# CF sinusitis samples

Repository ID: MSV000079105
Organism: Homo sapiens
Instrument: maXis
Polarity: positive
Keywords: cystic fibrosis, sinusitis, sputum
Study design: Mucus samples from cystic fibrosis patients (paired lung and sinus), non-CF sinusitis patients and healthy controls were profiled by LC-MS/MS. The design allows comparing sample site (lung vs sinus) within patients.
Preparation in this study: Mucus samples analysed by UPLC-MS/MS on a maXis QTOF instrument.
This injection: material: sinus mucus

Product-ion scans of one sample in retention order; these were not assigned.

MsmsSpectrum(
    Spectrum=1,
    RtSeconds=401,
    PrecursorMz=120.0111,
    Mz=[106.070,116.934],
    ab=[0.27,1.00]
)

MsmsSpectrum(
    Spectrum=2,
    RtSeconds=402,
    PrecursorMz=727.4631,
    Mz=[122.064,184.075,447.367,454.861,459.798,513.818,519.885,561.796,595.845,598.719,606.771,630.791,631.731,727.473],
    ab=[0.31,0.25,0.30,0.34,0.31,0.30,0.23,0.25,0.36,0.23,0.25,0.25,0.27,1.00]
)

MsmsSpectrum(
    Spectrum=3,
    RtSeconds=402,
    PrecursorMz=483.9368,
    Mz=[146.091,166.088,187.130,208.126,294.905,301.137,301.908,341.307,341.339,344.893,372.856,377.859,436.830,483.935],
    ab=[0.28,0.31,0.32,0.29,0.28,0.29,0.31,0.52,0.31,0.35,0.33,0.30,0.29,1.00]
)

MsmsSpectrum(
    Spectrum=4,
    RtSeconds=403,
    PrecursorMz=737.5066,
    Mz=[136.077,177.121,419.229,448.061,454.831,519.300,572.745,586.785,626.738,627.760,632.741,637.763,667.457,737.507],
    ab=[0.07,0.10,0.08,0.09,0.09,0.07,0.07,0.10,0.08,0.07,0.07,0.07,0.07,1.00]
)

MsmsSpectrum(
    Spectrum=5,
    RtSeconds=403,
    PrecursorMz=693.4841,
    Mz=[102.069,144.082,178.108,184.076,210.123,352.937,413.276,419.185,529.069,529.774,557.751,576.758,645.395,693.482],
    ab=[0.13,0.11,0.12,0.14,0.15,0.12,0.10,0.11,0.13,0.12,0.09,0.13,0.12,1.00]
)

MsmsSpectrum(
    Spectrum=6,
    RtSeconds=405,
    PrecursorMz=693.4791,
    Mz=[146.983,210.115,265.172,271.129,351.130,373.220,413.264,418.903,433.223,460.340,586.703,629.312,635.408,693.482],
    ab=[0.17,0.13,0.13,0.13,0.12,0.13,0.13,0.13,0.16,0.16,0.12,0.13,0.14,1.00]
)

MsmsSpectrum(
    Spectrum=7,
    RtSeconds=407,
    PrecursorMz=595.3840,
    Mz=[140.142,166.087,180.105,241.092,252.089,277.139,353.352,464.834,491.831,516.795,551.307,562.296,572.321,595.381],
    ab=[0.27,0.24,0.26,0.27,0.30,0.23,0.27,0.25,0.25,0.23,0.32,0.23,0.24,1.00]
)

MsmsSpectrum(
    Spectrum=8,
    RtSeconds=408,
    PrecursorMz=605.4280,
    Mz=[133.088,307.072,309.819,446.327,488.166,497.324,511.195,524.793,547.175,562.815,596.870,599.094,603.359,605.427],
    ab=[0.08,0.06,0.07,0.06,0.08,0.07,0.07,0.08,0.07,0.08,0.06,0.06,0.08,1.00]
)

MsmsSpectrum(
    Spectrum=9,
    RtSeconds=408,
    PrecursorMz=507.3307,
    Mz=[218.099,254.931,279.160,319.165,342.885,345.196,349.160,352.803,367.383,392.021,416.178,432.850,505.197,507.333],
    ab=[0.10,0.09,0.08,0.08,0.09,0.09,0.09,0.12,0.09,0.09,0.09,0.09,0.10,1.00]
)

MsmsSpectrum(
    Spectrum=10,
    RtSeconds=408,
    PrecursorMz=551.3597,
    Mz=[133.089,162.024,189.046,226.955,241.055,420.787,431.191,437.858,444.010,465.367,507.279,516.275,527.971,551.361],
    ab=[0.27,0.31,0.21,0.26,0.23,0.23,0.22,0.23,0.25,0.23,0.27,0.21,0.23,1.00]
)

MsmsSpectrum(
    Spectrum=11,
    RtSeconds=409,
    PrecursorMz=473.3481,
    Mz=[166.089,224.914,238.079,278.112,297.090,302.912,305.170,306.155,310.913,381.213,385.898,419.343,422.978,473.349],
    ab=[0.04,0.04,0.04,0.04,0.04,0.04,0.04,0.04,0.04,0.04,0.04,0.04,0.04,1.00]
)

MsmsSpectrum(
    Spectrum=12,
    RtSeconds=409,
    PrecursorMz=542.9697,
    Mz=[133.088,159.106,207.122,424.483,424.810,442.499,480.475,482.484,489.992,498.494,498.607,498.996,507.507,507.991],
    ab=[0.32,0.36,0.33,0.39,0.42,0.61,0.38,0.33,0.32,1.00,0.43,0.50,0.54,0.38]
)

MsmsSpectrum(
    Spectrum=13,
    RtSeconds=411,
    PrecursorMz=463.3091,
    Mz=[149.012,164.120,177.111,196.083,221.072,236.914,264.883,316.914,345.866,360.863,364.870,367.383,401.200,463.307],
    ab=[0.29,0.25,0.25,0.29,0.28,0.29,0.25,0.35,0.33,0.26,0.36,0.25,0.26,1.00]
)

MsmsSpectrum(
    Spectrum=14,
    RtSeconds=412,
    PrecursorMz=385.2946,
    Mz=[110.975,153.025,194.911,214.928,243.741,264.851,266.921,269.918,279.886,288.927,290.913,295.880,348.907,385.297],
    ab=[0.11,0.10,0.11,0.11,0.09,0.10,0.09,0.11,0.10,0.10,0.14,0.09,0.10,1.00]
)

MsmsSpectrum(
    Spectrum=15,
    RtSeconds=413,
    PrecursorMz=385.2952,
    Mz=[131.962,179.071,234.902,243.865,261.094,270.926,279.151,290.896,297.189,314.891,316.840,329.891,338.902,385.294],
    ab=[0.09,0.09,0.09,0.09,0.10,0.09,0.09,0.11,0.11,0.14,0.11,0.11,0.10,1.00]
)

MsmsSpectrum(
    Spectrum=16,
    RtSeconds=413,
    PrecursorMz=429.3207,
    Mz=[145.016,278.911,291.909,306.859,312.860,312.910,324.327,332.238,344.900,344.933,350.872,393.026,396.055,429.319],
    ab=[0.11,0.12,0.11,0.10,0.10,0.13,0.10,0.10,0.10,0.11,0.10,0.12,0.10,1.00]
)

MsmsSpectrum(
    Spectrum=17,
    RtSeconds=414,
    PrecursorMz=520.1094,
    Mz=[124.088,177.112,184.079,326.873,361.063,422.013,423.025,463.053,464.059,465.054,466.054,479.086,480.085,481.085],
    ab=[0.16,0.30,0.22,0.19,0.17,0.17,0.18,0.31,0.20,0.26,0.16,1.00,0.26,0.36]
)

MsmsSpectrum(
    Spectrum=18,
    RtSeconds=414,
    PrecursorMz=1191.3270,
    Mz=[103.018,270.317,271.320,272.325,273.145,546.346,790.740,922.000,922.036,923.026,933.550,1009.045,1044.288,1069.020],
    ab=[0.06,1.00,0.42,0.06,0.06,0.08,0.06,0.10,0.16,0.12,0.07,0.07,0.07,0.07]
)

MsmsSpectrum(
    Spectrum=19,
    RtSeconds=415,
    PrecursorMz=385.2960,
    Mz=[103.058,171.947,262.898,267.167,271.900,275.188,278.944,303.189,304.907,327.874,330.911,336.865,356.307,385.296],
    ab=[0.21,0.22,0.23,0.56,0.22,0.24,0.21,0.25,0.28,0.29,0.23,0.25,0.24,1.00]
)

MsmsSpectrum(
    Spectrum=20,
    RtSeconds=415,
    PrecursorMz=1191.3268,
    Mz=[243.136,269.143,270.317,271.323,922.015,923.046,946.560,1010.936,1025.561,1028.591,1033.108,1045.929,1091.863,1120.530],
    ab=[0.32,0.18,1.00,0.68,0.46,0.20,0.37,0.18,0.42,0.35,0.22,0.21,0.20,0.30]
)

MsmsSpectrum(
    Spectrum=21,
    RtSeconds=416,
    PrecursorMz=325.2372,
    Mz=[180.991,182.880,186.224,187.921,218.923,223.074,226.904,234.944,244.918,249.907,251.918,269.924,273.918,306.912],
    ab=[0.53,0.59,0.72,0.68,0.61,0.63,0.70,0.60,1.00,0.52,0.59,0.65,0.54,0.60]
)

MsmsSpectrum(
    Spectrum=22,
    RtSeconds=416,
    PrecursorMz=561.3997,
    Mz=[124.082,145.018,257.122,284.134,289.144,337.270,352.859,397.184,417.222,438.879,442.472,505.797,525.345,561.403],
    ab=[0.19,0.14,0.14,0.16,0.15,0.13,0.13,0.15,0.17,0.14,0.18,0.15,0.16,1.00]
)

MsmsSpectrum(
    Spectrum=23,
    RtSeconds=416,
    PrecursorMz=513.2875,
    Mz=[188.100,287.242,312.695,381.077,396.225,433.865,433.907,441.326,446.323,449.849,451.264,474.929,511.592,513.287],
    ab=[0.42,0.42,0.61,0.44,0.44,0.50,0.50,0.45,0.47,0.43,0.48,0.56,0.46,1.00]
)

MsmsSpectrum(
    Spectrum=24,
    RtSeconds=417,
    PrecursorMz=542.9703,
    Mz=[221.143,395.484,424.482,429.858,437.823,477.100,480.487,484.804,498.499,499.002,504.267,507.510,541.360,542.967],
    ab=[0.28,0.24,0.30,0.27,0.24,0.31,0.28,0.26,0.78,0.27,0.24,1.00,0.24,0.48]
)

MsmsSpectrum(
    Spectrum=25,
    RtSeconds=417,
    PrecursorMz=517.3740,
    Mz=[122.969,214.081,217.113,222.996,233.070,312.910,385.186,391.804,415.140,451.341,473.802,479.068,483.936,517.373],
    ab=[0.10,0.11,0.12,0.12,0.10,0.13,0.11,0.10,0.12,0.10,0.12,0.11,0.11,1.00]
)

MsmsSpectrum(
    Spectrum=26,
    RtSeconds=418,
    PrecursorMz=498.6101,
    Mz=[301.134,309.213,311.254,320.175,374.990,382.882,390.841,406.849,415.164,441.313,441.848,449.858,451.480,498.609],
    ab=[0.55,0.51,0.56,0.69,0.64,0.56,0.60,1.00,0.56,0.58,0.55,0.55,0.63,0.67]
)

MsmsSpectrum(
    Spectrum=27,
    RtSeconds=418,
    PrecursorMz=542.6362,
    Mz=[144.078,166.084,243.819,326.236,381.166,414.491,424.479,445.311,453.199,469.114,478.829,481.488,498.496,507.507],
    ab=[0.51,0.43,0.38,0.34,0.34,0.36,0.67,0.39,0.39,0.42,0.37,0.62,1.00,0.65]
)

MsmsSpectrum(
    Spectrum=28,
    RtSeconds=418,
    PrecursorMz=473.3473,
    Mz=[133.084,262.918,332.895,340.722,342.885,349.357,352.866,358.885,366.888,367.845,390.863,411.999,428.349,473.348],
    ab=[0.09,0.09,0.08,0.09,0.08,0.10,0.13,0.09,0.09,0.09,0.08,0.09,0.08,1.00]
)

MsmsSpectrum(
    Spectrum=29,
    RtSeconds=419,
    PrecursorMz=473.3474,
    Mz=[163.026,200.065,203.066,315.884,321.872,321.944,334.869,345.303,347.819,356.870,360.341,374.869,418.834,473.349],
    ab=[0.11,0.11,0.11,0.11,0.14,0.16,0.11,0.12,0.11,0.11,0.16,0.12,0.15,1.00]
)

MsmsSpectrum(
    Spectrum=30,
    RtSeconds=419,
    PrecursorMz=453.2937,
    Mz=[144.078,211.204,241.104,294.710,333.847,373.412,383.038,384.871,385.027,385.300,385.468,388.896,409.893,453.294],
    ab=[0.17,0.19,0.19,0.17,0.18,0.21,0.18,0.18,0.23,0.18,0.23,0.18,0.18,1.00]
)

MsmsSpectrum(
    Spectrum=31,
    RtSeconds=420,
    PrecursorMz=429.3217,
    Mz=[174.073,310.878,311.293,315.163,328.945,329.104,332.818,341.850,349.379,364.862,365.144,369.886,393.200,429.322],
    ab=[0.14,0.11,0.25,0.09,0.09,0.09,0.11,0.10,0.09,0.10,0.11,0.11,0.10,1.00]
)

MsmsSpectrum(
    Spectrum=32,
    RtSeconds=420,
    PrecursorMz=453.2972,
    Mz=[111.072,166.092,175.148,254.048,324.900,355.154,360.251,360.364,369.259,370.863,385.183,392.841,393.891,453.297],
    ab=[0.47,0.40,0.42,0.32,0.35,0.38,0.34,0.42,0.32,0.34,0.38,0.33,0.41,1.00]
)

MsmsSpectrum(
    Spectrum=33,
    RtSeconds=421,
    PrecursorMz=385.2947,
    Mz=[230.062,281.900,284.882,285.175,293.117,294.909,308.934,316.075,322.877,328.396,344.250,355.886,356.727,385.295],
    ab=[0.30,0.40,0.29,0.31,0.28,0.28,0.29,0.31,0.27,0.27,0.32,0.29,0.34,1.00]
)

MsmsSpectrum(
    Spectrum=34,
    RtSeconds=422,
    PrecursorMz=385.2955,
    Mz=[113.065,123.038,228.971,233.918,242.940,252.920,253.918,271.132,271.322,276.894,282.931,286.918,350.854,385.297],
    ab=[0.25,0.20,0.31,0.30,0.26,0.22,0.29,0.25,0.21,0.21,0.22,0.22,0.24,1.00]
)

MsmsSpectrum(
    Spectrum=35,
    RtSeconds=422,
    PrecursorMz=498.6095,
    Mz=[133.088,145.078,155.102,188.103,235.794,309.192,324.875,386.853,396.847,412.864,438.216,454.920,468.273,498.606],
    ab=[0.59,0.57,0.46,0.44,0.48,0.46,0.50,0.47,0.51,0.49,0.52,0.54,0.49,1.00]
)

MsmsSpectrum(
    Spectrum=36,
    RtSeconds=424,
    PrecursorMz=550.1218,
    Mz=[232.135,318.049,335.190,337.168,391.288,424.834,459.922,471.055,493.060,509.094,509.171,510.107,511.093,512.099],
    ab=[0.10,0.10,0.10,0.10,0.11,0.11,0.11,0.10,0.24,1.00,0.11,0.21,0.59,0.11]
)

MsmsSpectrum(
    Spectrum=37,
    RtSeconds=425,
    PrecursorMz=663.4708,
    Mz=[115.074,158.958,177.113,253.167,377.268,392.238,410.869,460.884,491.800,558.753,569.753,602.792,626.863,663.470],
    ab=[0.05,0.06,0.05,0.05,0.05,0.06,0.05,0.07,0.05,0.04,0.05,0.08,0.06,1.00]
)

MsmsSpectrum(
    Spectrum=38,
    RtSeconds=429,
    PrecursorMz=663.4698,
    Mz=[107.969,163.033,191.129,204.185,270.978,311.303,406.853,429.288,472.863,488.821,550.331,589.768,622.754,663.468],
    ab=[0.24,0.22,0.27,0.19,0.26,0.24,0.31,0.22,0.19,0.23,0.27,0.19,0.21,1.00]
)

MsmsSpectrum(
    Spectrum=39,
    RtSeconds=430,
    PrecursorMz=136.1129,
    Mz=[106.068,106.962,116.936,120.091,121.089,122.090,124.972,133.979,134.096,136.114],
    ab=[0.46,0.13,0.33,0.38,0.78,0.30,0.40,0.40,0.63,1.00]
)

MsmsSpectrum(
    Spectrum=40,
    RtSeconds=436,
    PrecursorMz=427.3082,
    Mz=[139.034,158.973,234.908,242.869,264.275,274.854,294.830,294.871,304.959,310.843,329.884,337.222,357.886,392.029],
    ab=[0.84,0.91,0.81,0.93,1.00,0.97,0.87,0.78,0.84,0.94,0.93,0.91,0.82,0.79]
)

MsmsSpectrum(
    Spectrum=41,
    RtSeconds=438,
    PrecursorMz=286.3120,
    Mz=[169.938,174.893,175.921,180.905,181.972,183.045,186.913,188.899,211.154,216.915,234.951,243.921,270.913,280.943],
    ab=[0.49,0.50,0.46,0.44,0.63,0.45,0.57,0.47,0.45,0.47,0.47,0.44,0.47,1.00]
)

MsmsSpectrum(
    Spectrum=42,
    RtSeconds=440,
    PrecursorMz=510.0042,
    Mz=[144.083,177.111,232.129,275.046,311.257,338.221,360.821,375.229,388.906,400.702,461.036,463.030,507.276,508.274],
    ab=[0.55,0.25,0.28,0.29,0.38,0.26,0.27,0.32,0.29,0.26,0.26,0.28,1.00,0.98]
)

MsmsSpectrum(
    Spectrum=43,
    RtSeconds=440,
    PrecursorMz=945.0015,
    Mz=[279.154,283.279,643.742,669.716,768.529,792.677,796.756,798.673,819.607,843.151,843.196,868.652,878.741,900.937],
    ab=[0.55,1.00,0.90,0.67,0.59,0.74,0.62,0.85,0.69,0.64,0.48,0.59,0.64,0.48]
)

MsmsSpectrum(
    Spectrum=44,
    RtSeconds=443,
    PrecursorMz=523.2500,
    Mz=[276.156,296.935,352.844,374.879,394.863,400.865,412.876,414.836,435.853,443.846,456.794,457.828,499.603,523.248],
    ab=[0.52,0.56,0.56,0.62,0.51,0.51,0.59,0.80,0.66,0.52,0.55,0.80,0.61,1.00]
)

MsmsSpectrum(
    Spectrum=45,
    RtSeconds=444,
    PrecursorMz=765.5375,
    Mz=[172.880,243.179,289.174,424.912,569.259,585.321,601.762,620.759,661.670,684.699,699.294,707.513,707.550,765.540],
    ab=[0.26,0.22,0.27,0.25,0.21,0.24,0.28,0.24,0.27,0.34,0.21,0.46,0.31,1.00]
)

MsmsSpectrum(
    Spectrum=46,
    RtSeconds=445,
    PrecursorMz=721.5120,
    Mz=[133.085,171.984,175.101,184.074,243.946,295.192,314.873,479.128,488.804,544.724,581.696,593.787,665.746,721.512],
    ab=[0.09,0.09,0.13,0.32,0.09,0.08,0.11,0.10,0.10,0.08,0.08,0.08,0.08,1.00]
)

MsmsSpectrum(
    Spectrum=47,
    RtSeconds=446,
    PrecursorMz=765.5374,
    Mz=[173.097,184.077,267.172,288.934,399.285,605.777,609.770,627.750,665.736,666.229,709.706,730.894,763.968,765.542],
    ab=[0.27,0.76,0.28,0.37,0.24,0.29,0.24,0.25,0.26,0.30,0.25,0.25,0.25,1.00]
)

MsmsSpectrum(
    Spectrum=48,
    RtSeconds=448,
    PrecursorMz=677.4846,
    Mz=[140.144,184.073,226.952,273.181,297.168,339.866,404.095,413.135,461.314,494.828,525.801,614.744,645.066,677.486],
    ab=[0.06,0.06,0.06,0.06,0.07,0.09,0.06,0.06,0.08,0.06,0.06,0.06,0.06,1.00]
)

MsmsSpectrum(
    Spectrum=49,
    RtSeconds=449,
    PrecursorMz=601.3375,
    Mz=[196.959,255.090,292.906,303.175,308.916,468.859,517.759,518.801,524.816,534.466,534.802,535.815,598.844,599.221],
    ab=[0.40,0.40,0.41,0.55,0.40,0.48,0.50,0.53,0.40,0.59,0.46,0.49,1.00,0.41]
)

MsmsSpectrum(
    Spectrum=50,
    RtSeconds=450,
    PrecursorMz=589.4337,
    Mz=[133.086,135.000,144.078,208.123,258.947,307.089,308.231,362.858,371.215,374.274,385.175,420.795,522.775,589.432],
    ab=[0.07,0.07,0.07,0.12,0.06,0.08,0.06,0.09,0.07,0.06,0.05,0.06,0.06,1.00]
)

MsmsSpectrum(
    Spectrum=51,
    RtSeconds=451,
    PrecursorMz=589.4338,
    Mz=[166.092,177.113,238.055,313.212,322.273,360.897,363.245,412.848,433.136,442.798,446.311,587.205,587.345,589.433],
    ab=[0.04,0.03,0.02,0.03,0.03,0.03,0.03,0.03,0.03,0.03,0.03,0.03,0.03,1.00]
)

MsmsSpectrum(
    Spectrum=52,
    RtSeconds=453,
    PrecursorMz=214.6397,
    Mz=[112.991,125.857,125.988,131.001,136.937,147.096,155.916,164.927,167.032,170.029,187.945,194.917,199.141,200.953],
    ab=[0.52,0.60,0.91,1.00,0.50,0.36,0.60,0.55,0.55,0.49,0.40,0.41,0.38,0.64]
)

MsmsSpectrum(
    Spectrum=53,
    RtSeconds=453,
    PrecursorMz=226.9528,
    Mz=[98.976,101.953,103.988,112.992,114.963,116.973,131.002,132.006,147.928,149.014,173.931,183.100,185.113,212.919],
    ab=[0.26,0.17,0.13,0.51,0.14,0.17,1.00,0.14,0.14,0.15,0.13,0.17,0.20,0.14]
)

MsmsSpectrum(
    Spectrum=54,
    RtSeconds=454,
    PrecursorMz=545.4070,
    Mz=[166.095,292.902,294.970,350.768,371.760,378.846,443.153,446.811,461.177,468.808,471.215,542.636,543.341,545.406],
    ab=[0.02,0.02,0.02,0.02,0.02,0.02,0.02,0.02,0.02,0.02,0.02,0.03,0.02,1.00]
)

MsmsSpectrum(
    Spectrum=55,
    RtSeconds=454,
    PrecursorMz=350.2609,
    Mz=[112.029,121.034,131.001,184.069,223.050,224.053,224.894,231.144,239.240,295.201,296.193,302.887,313.207,331.217],
    ab=[1.00,0.19,0.30,0.10,0.46,0.12,0.10,0.18,0.16,0.11,0.14,0.10,0.12,0.40]
)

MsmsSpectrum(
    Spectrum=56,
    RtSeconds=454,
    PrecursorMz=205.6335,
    Mz=[84.960,95.085,98.974,107.050,112.992,131.003,132.913,134.005,149.013,150.024,157.946,165.019,167.024,171.939],
    ab=[0.18,0.29,0.21,0.27,0.63,1.00,0.30,0.26,0.58,0.29,0.28,0.30,0.59,0.26]
)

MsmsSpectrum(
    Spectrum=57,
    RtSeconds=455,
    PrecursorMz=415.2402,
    Mz=[129.045,131.004,133.055,177.008,245.151,255.119,292.906,295.198,296.207,299.203,313.210,314.203,331.217,332.220],
    ab=[0.09,0.26,0.10,0.28,0.09,0.10,0.09,0.59,0.13,0.10,1.00,0.17,0.72,0.22]
)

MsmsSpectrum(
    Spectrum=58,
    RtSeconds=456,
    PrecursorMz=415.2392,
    Mz=[176.999,245.135,250.250,254.867,259.085,279.160,283.165,295.201,313.212,315.216,322.805,331.216,349.008,378.866],
    ab=[0.33,0.33,0.31,0.34,0.34,0.29,0.27,1.00,0.73,0.35,0.28,0.68,0.29,0.27]
)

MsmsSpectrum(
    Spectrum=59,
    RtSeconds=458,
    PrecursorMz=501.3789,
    Mz=[95.089,171.061,232.963,250.121,262.118,326.222,331.218,341.218,369.236,380.169,392.829,419.123,498.972,501.376],
    ab=[0.12,0.11,0.11,0.11,0.12,0.11,0.16,0.15,0.11,0.12,0.11,0.12,0.13,1.00]
)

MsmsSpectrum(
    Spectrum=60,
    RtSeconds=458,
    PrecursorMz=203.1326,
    Mz=[95.087,98.975,107.995,109.101,112.995,131.002,141.940,146.096,148.114,149.017,151.052,160.974,164.092,167.022],
    ab=[0.15,0.22,0.18,0.22,0.25,1.00,0.19,0.17,0.22,0.29,0.16,0.25,0.19,0.16]
)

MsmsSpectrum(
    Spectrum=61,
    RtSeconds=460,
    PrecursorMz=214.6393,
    Mz=[95.085,98.976,100.994,123.117,125.984,131.003,132.008,145.104,149.015,156.967,171.024,192.960,208.045,208.094],
    ab=[0.15,0.17,0.17,0.19,0.14,1.00,0.17,0.17,0.20,0.18,0.18,0.15,0.18,0.17]
)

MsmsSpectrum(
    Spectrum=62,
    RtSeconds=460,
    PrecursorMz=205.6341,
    Mz=[95.083,98.977,100.990,112.992,116.984,131.003,133.998,134.995,145.052,149.015,150.019,152.956,162.133,174.130],
    ab=[0.11,0.21,0.09,0.35,0.10,1.00,0.12,0.25,0.09,0.23,0.10,0.10,0.11,0.09]
)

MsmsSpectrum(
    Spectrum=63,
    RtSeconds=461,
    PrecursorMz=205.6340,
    Mz=[97.014,98.977,100.995,112.992,114.917,116.966,118.966,122.974,125.983,131.002,149.013,161.105,167.025,188.139],
    ab=[0.12,0.10,0.11,0.20,0.10,0.09,0.14,0.10,0.12,1.00,0.47,0.12,0.11,0.10]
)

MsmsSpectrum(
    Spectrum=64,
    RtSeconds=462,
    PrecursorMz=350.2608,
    Mz=[131.004,223.049,224.060,231.144,240.247,252.924,279.151,295.198,296.200,300.095,313.207,313.272,331.213,332.218],
    ab=[0.32,0.72,0.30,1.00,0.31,0.31,0.28,0.36,0.35,0.26,0.42,0.26,0.32,0.34]
)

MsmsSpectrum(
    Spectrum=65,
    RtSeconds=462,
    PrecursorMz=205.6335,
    Mz=[95.001,98.976,99.979,117.989,125.990,131.002,131.033,133.032,143.993,149.013,150.939,167.027,172.030,204.131],
    ab=[0.23,0.51,0.17,0.19,0.17,1.00,0.18,0.19,0.19,0.31,0.19,0.30,0.18,0.21]
)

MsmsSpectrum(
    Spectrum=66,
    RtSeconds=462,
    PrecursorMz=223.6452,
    Mz=[96.939,98.973,109.102,116.930,123.130,131.003,140.963,141.957,149.016,158.972,162.102,162.937,167.040,200.001],
    ab=[0.21,0.25,0.21,0.22,0.20,1.00,0.34,0.22,0.28,0.32,0.24,0.31,0.23,0.22]
)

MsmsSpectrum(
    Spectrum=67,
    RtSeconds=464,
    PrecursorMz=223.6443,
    Mz=[95.083,96.093,101.956,114.956,116.008,131.003,140.960,149.013,155.974,164.935,176.981,180.945,192.071,201.948],
    ab=[0.44,0.47,0.47,0.45,0.48,1.00,0.70,0.48,0.45,0.44,0.69,0.47,0.49,0.48]
)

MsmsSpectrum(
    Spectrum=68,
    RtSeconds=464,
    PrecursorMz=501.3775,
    Mz=[121.035,277.136,289.916,312.913,336.853,345.851,355.856,377.886,423.473,446.853,447.510,473.928,499.296,501.379],
    ab=[0.26,0.18,0.23,0.22,0.20,0.20,0.22,0.22,0.23,0.19,0.30,0.19,0.19,1.00]
)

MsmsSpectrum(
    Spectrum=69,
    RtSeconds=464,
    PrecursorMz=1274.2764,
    Mz=[353.267,354.271,503.164,856.634,944.000,944.051,1001.485,1012.607,1023.580,1047.577,1146.743,1147.531,1167.560,1184.116],
    ab=[1.00,0.31,0.16,0.25,0.27,0.29,0.32,0.40,0.28,0.20,0.62,0.50,0.38,0.36]
)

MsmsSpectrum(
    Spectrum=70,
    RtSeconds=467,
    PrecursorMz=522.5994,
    Mz=[184.072,253.012,285.988,293.120,345.699,349.227,385.472,390.848,396.910,414.880,418.838,459.145,498.607,522.602],
    ab=[0.14,0.16,0.15,0.15,0.18,0.15,0.15,0.20,0.17,0.14,0.15,0.15,0.18,1.00]
)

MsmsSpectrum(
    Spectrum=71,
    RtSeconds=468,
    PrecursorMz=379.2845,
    Mz=[124.080,125.001,175.043,180.926,216.928,224.929,276.893,292.913,293.908,294.907,295.897,304.896,311.879,321.890],
    ab=[0.50,0.50,0.56,0.50,1.00,0.72,0.79,0.76,0.51,0.77,0.52,0.49,0.51,0.48]
)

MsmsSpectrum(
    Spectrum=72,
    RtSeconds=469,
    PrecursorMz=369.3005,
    Mz=[102.057,112.991,231.920,232.053,253.852,268.272,281.189,300.206,303.220,317.203,324.327,325.884,329.877,338.203],
    ab=[0.87,0.69,0.70,0.62,0.63,0.92,0.62,0.68,0.63,0.63,0.79,1.00,0.96,0.66]
)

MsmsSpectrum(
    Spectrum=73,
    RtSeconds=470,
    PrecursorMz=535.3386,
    Mz=[134.993,262.923,267.123,288.900,379.300,404.816,443.498,459.026,462.858,490.363,505.228,511.195,526.276,535.334],
    ab=[0.46,1.00,0.35,0.36,0.45,0.43,0.41,0.38,0.50,0.36,0.40,0.38,0.41,0.78]
)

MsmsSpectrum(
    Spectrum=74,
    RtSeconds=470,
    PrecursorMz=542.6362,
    Mz=[321.926,360.885,364.657,386.778,395.231,431.204,438.212,442.489,453.491,466.849,498.491,498.502,507.505,516.030],
    ab=[0.34,0.40,0.33,0.35,0.35,0.31,0.60,0.40,0.40,0.37,0.72,0.35,1.00,0.42]
)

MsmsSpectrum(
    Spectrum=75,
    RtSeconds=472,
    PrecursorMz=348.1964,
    Mz=[116.083,203.146,219.178,262.082,273.892,277.050,284.879,290.900,297.093,302.893,318.152,335.154,336.160,348.192],
    ab=[0.14,0.31,1.00,0.13,0.17,0.17,0.16,0.16,0.17,0.16,0.13,0.22,0.21,0.15]
)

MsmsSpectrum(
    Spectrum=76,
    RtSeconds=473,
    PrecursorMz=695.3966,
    Mz=[226.955,253.104,338.290,486.843,511.339,517.134,566.329,580.698,594.743,628.783,692.244,692.889,693.884,695.398],
    ab=[0.08,0.08,0.10,0.07,0.10,0.07,0.09,0.07,0.08,0.08,0.08,0.07,0.09,1.00]
)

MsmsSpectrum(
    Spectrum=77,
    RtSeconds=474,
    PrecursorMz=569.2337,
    Mz=[133.087,176.989,226.958,233.076,262.124,321.216,404.856,421.825,432.887,454.848,470.826,490.834,525.203,569.232],
    ab=[0.08,0.07,0.08,0.07,0.09,0.06,0.11,0.07,0.08,0.07,0.07,0.07,0.06,1.00]
)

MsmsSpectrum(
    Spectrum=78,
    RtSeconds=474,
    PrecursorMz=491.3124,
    Mz=[175.056,256.915,288.922,334.891,379.279,381.201,382.827,399.826,429.858,450.816,469.260,488.311,489.763,491.313],
    ab=[0.16,0.17,0.44,0.18,0.21,0.18,0.20,0.17,0.17,0.17,0.21,0.20,0.22,1.00]
)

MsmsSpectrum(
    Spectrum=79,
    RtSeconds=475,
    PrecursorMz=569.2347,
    Mz=[108.074,226.958,360.859,367.200,390.254,390.855,401.667,424.769,466.828,494.815,516.781,526.221,533.371,569.234],
    ab=[0.07,0.06,0.05,0.05,0.06,0.05,0.05,0.05,0.06,0.06,0.05,0.07,0.07,1.00]
)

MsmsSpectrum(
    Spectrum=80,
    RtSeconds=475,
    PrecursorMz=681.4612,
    Mz=[133.091,150.128,151.131,262.930,361.392,363.863,435.824,518.796,519.785,579.806,601.371,661.411,679.427,681.461],
    ab=[0.20,0.76,0.18,0.18,0.21,0.18,0.18,0.22,0.25,0.19,0.23,0.25,0.38,1.00]
)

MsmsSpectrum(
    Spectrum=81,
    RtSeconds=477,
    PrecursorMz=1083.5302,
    Mz=[221.152,317.177,528.790,553.261,554.199,554.263,554.691,555.252,555.288,556.699,556.855,692.302,882.378,893.248],
    ab=[0.13,0.11,0.10,1.00,0.09,0.80,0.12,0.10,0.11,0.09,0.09,0.10,0.11,0.14]
)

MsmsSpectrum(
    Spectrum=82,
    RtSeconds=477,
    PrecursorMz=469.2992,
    Mz=[137.026,163.110,177.111,338.865,345.211,352.833,362.854,377.183,390.879,410.844,423.797,453.144,467.309,469.299],
    ab=[0.14,0.18,0.14,0.14,0.13,0.15,0.14,0.15,0.13,0.16,0.13,0.15,0.19,1.00]
)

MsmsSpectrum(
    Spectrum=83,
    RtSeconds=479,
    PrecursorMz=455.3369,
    Mz=[134.999,177.060,221.075,303.879,304.827,313.202,315.711,323.231,345.840,346.221,358.869,362.881,416.844,455.337],
    ab=[0.10,0.08,0.07,0.08,0.08,0.16,0.09,0.08,0.08,0.09,0.08,0.07,0.07,1.00]
)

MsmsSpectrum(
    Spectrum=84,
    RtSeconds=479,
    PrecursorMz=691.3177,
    Mz=[141.076,158.093,184.075,336.930,416.836,423.334,486.914,509.815,520.793,531.842,554.827,561.791,646.406,691.317],
    ab=[0.22,0.19,0.24,0.17,0.18,0.16,0.17,0.21,0.18,0.16,0.17,0.19,0.21,1.00]
)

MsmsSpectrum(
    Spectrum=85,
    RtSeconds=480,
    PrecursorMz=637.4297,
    Mz=[211.094,226.951,288.992,305.160,343.080,419.229,460.814,463.120,476.805,486.795,487.124,581.246,608.351,637.432],
    ab=[0.31,0.33,0.38,0.29,0.41,0.29,0.40,0.30,0.30,0.31,0.28,1.00,0.38,0.59]
)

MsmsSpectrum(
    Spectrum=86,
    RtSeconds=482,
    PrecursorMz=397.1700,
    Mz=[147.119,148.121,161.134,189.164,280.072,347.142,356.138,356.270,365.152,365.296,365.652,367.652,368.162,374.144],
    ab=[1.00,0.22,0.12,0.14,0.13,0.12,0.17,0.13,0.20,0.11,0.24,0.12,0.12,0.11]
)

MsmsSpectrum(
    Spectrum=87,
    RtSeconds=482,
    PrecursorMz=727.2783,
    Mz=[144.082,397.216,575.272,606.247,659.193,659.292,660.290,660.391,661.295,662.309,665.290,668.259,677.303,727.273],
    ab=[0.03,0.03,0.03,0.03,0.04,1.00,0.45,0.03,0.13,0.04,0.03,0.04,0.04,0.05]
)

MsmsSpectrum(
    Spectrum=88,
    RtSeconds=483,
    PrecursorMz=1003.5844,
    Mz=[226.951,244.179,367.286,369.154,370.880,558.818,601.181,654.074,659.292,659.961,660.297,678.315,690.287,820.673],
    ab=[0.10,0.11,0.19,0.09,0.11,0.09,0.09,0.08,1.00,0.09,0.38,0.10,0.08,0.08]
)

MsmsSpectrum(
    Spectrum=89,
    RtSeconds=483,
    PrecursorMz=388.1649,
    Mz=[147.116,148.124,149.024,189.161,191.167,200.925,219.188,233.103,245.091,316.875,347.129,362.903,363.226,365.090],
    ab=[1.00,0.55,0.33,0.40,0.32,0.22,0.21,0.22,0.28,0.28,0.23,0.24,0.29,0.28]
)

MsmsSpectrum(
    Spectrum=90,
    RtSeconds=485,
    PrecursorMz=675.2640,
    Mz=[147.103,177.109,185.080,254.140,265.973,266.116,300.930,339.195,360.885,409.216,568.780,581.247,582.949,637.317],
    ab=[0.41,0.41,0.53,0.53,0.47,0.43,0.41,0.55,0.41,0.71,0.44,1.00,0.42,0.96]
)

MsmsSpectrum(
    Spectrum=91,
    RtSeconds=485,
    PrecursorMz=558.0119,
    Mz=[122.064,188.101,210.109,249.077,288.931,299.100,312.304,388.914,394.227,398.867,450.821,475.864,497.843,558.010],
    ab=[0.49,0.36,0.51,0.34,0.40,0.39,0.37,0.36,0.37,0.67,0.59,0.36,0.39,1.00]
)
